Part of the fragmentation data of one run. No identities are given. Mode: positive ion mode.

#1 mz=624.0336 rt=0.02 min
MAJOR (over 40%): 622.028
MODERATE (10 to 40%): 540.006

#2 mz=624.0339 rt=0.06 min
MAJOR (over 40%): 622.029
MODERATE (10 to 40%): 540.006
MINOR (up to 10%): 558.016 477.987 393.968

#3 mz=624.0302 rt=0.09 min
MAJOR (over 40%): 622.028
MODERATE (10 to 40%): 540.005
MINOR (up to 10%): 558.018 477.986

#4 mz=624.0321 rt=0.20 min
MAJOR (over 40%): 622.029
MODERATE (10 to 40%): 540.005
MINOR (up to 10%): 558.017 477.988 475.995

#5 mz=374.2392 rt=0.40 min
MAJOR (over 40%): 204.133 201.122 147.113 143.118 130.086 129.102
MODERATE (10 to 40%): 374.242 339.201 260.196 244.165 215.141 211.111 209.092 200.138 189.124 187.108 186.123 183.115 175.119 173.127 171.113 148.115 147.078 144.119 141.102 137.048 130.050 126.090

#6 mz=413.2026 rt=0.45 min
MAJOR (over 40%): 245.111 199.107 187.107 137.045
MODERATE (10 to 40%): 368.201 314.147 312.159 279.146 256.142 226.158 216.112 209.129 209.099 195.086 181.096 175.118 171.114 167.098 165.053 155.079 153.045 147.073 136.076 130.090 130.048 129.104 110.073 102.053

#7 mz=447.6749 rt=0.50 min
MAJOR (over 40%): 281.082 258.142 231.101 196.070 175.119 173.128 173.090 147.113 143.119 130.086 129.102 110.072
MODERATE (10 to 40%): 339.110 316.062 250.125 248.103 233.098 224.068 214.115 201.124 195.076 187.145 183.112 157.096 152.058 137.044 136.077 120.080

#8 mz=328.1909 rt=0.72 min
MAJOR (over 40%): 291.132 263.138 234.143 193.133 147.112 136.077 130.087 120.080 110.072
MODERATE (10 to 40%): 264.140 235.146 226.118 221.126 220.143 216.134 200.139 200.101 199.110 195.076 194.136 183.150 175.116 158.090 157.094 155.116 139.086 129.101 116.069

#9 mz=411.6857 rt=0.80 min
MAJOR (over 40%): 357.120 245.077 217.084 185.092 175.071 157.062 147.113 130.087 120.080
MODERATE (10 to 40%): 375.135 343.193 314.094 246.087 235.106 233.092 231.111 214.113 188.105 187.109 181.061 167.084 158.093 155.079 136.073 129.102 115.050 113.068 104.055

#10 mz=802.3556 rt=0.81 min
MAJOR (over 40%): 802.357 477.194 459.182 454.228 326.171
MODERATE (10 to 40%): 786.336 785.331 784.340 669.321 624.300 568.268 455.235 443.148 442.155 437.224 436.214 349.134 343.195 339.202 327.170 327.122 308.159 298.171 244.092 243.110 213.086 185.091 183.149

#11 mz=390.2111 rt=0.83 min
MAJOR (over 40%): 159.076 130.085 129.103 120.081
MODERATE (10 to 40%): 297.155 284.160 240.130 240.095 226.117 212.145 209.091 203.138 201.121 187.137 187.070 185.129 169.056 160.077 158.094 157.133 147.112 143.117 141.099 141.066 136.075 129.066 124.039 110.070

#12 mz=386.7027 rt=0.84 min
MAJOR (over 40%): 244.165 223.155 178.134 159.076 147.113 110.071
MODERATE (10 to 40%): 258.144 252.074 251.149 243.130 213.085 212.102 201.123 197.125 188.100 187.108 187.071 175.118 173.129 167.081 157.131 155.083 141.065 136.075 132.101 130.086 129.103 120.080

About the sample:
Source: Mus musculus
Instrument: maXis
Preparation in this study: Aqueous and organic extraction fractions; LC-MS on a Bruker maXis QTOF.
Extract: aqueous
Data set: Mouse dataset
Repository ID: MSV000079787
